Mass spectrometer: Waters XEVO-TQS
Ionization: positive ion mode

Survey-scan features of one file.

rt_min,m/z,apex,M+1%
1.07,485.764,2.9e7,-
1.09,832.882,2.7e7,-
1.12,408.693,3.1e7,-
1.14,757.419,3.0e7,-
1.16,730.152,3.1e7,-
1.16,737.001,2.9e7,-
1.18,736.937,3.1e7,-
1.18,832.498,2.8e7,-
1.22,734.248,3.3e7,-
1.22,409.461,2.7e7,-
1.24,712.486,2.6e7,-
1.24,751.466,2.5e7,-
1.26,736.873,2.8e7,-
1.28,240.010,2.6e7,-
1.29,487.685,2.7e7,-
1.31,515.850,2.5e7,-
1.31,459.775,2.4e7,-
1.37,831.730,3.5e7,-
1.37,832.050,3.3e7,-
1.37,831.666,3.0e7,-
1.37,831.602,2.9e7,-
1.37,832.434,2.9e7,-
1.37,760.235,2.9e7,-
1.37,832.690,2.8e7,-
1.37,832.178,2.8e7,-
1.37,832.242,2.8e7,-
1.37,535.693,2.8e7,-
1.37,831.538,2.7e7,-
1.37,832.562,2.6e7,-
1.37,832.498,2.6e7,-
1.39,535.885,3.2e7,-
1.39,536.013,2.9e7,-
1.39,832.946,2.7e7,-
1.41,734.184,3.2e7,-
1.41,760.171,3.1e7,-
1.41,535.821,2.9e7,-
1.41,757.419,2.8e7,-
1.41,832.818,2.8e7,-
1.41,734.248,2.7e7,-
1.41,612.313,2.7e7,-
1.43,714.406,3.1e7,-
1.43,686.435,3.0e7,-
1.43,536.077,3.0e7,-
1.43,536.141,2.8e7,-
1.43,832.754,2.8e7,-
1.45,831.922,3.2e7,-
1.45,712.486,2.8e7,-
1.45,751.530,2.5e7,-
1.47,715.430,2.8e7,-
1.54,487.749,3.8e7,-
1.56,457.727,7.3e7,-
1.56,485.764,6.1e7,-
1.56,487.685,5.3e7,-
1.56,459.775,4.7e7,-
1.56,515.850,4.2e7,-
1.58,388.400,3.5e7,-
1.58,388.336,3.1e7,-
1.58,387.952,2.9e7,-
1.58,387.824,2.7e7,-
1.58,388.592,2.7e7,-
1.60,359.594,5.3e7,-
1.60,362.666,4.8e7,-
1.60,388.208,3.8e7,-
1.60,388.080,3.6e7,-
1.60,388.272,3.5e7,-
1.60,388.144,3.4e7,-
1.60,388.528,3.3e7,-
1.60,362.730,3.3e7,-
1.60,388.464,3.2e7,-
1.60,326.305,3.0e7,-
1.60,326.241,2.7e7,-
1.60,326.177,2.7e7,-
1.60,387.888,2.6e7,-
1.62,334.692,5.6e7,-
1.62,240.202,5.5e7,-
1.62,240.330,5.5e7,-
1.62,240.138,5.3e7,-
1.62,240.266,4.9e7,-
1.62,240.074,4.9e7,-
1.62,240.010,4.9e7,-
1.62,240.458,4.5e7,-
1.62,239.882,4.5e7,-
1.62,239.818,3.9e7,-
1.62,240.522,3.6e7,-
1.62,326.433,3.5e7,-
1.62,239.754,3.3e7,-
1.62,326.369,3.2e7,-
1.62,334.756,3.0e7,-
1.64,240.394,5.5e7,-
1.64,239.946,4.8e7,-
1.64,305.692,3.1e7,-
1.75,751.466,4.4e7,-
1.75,832.434,3.1e7,-
1.77,833.778,3.0e7,-
1.77,833.970,2.7e7,-
1.77,833.202,2.6e7,-
1.79,832.114,3.7e7,-
1.79,832.562,3.1e7,-
1.79,833.010,3.0e7,-
1.79,612.377,2.9e7,-
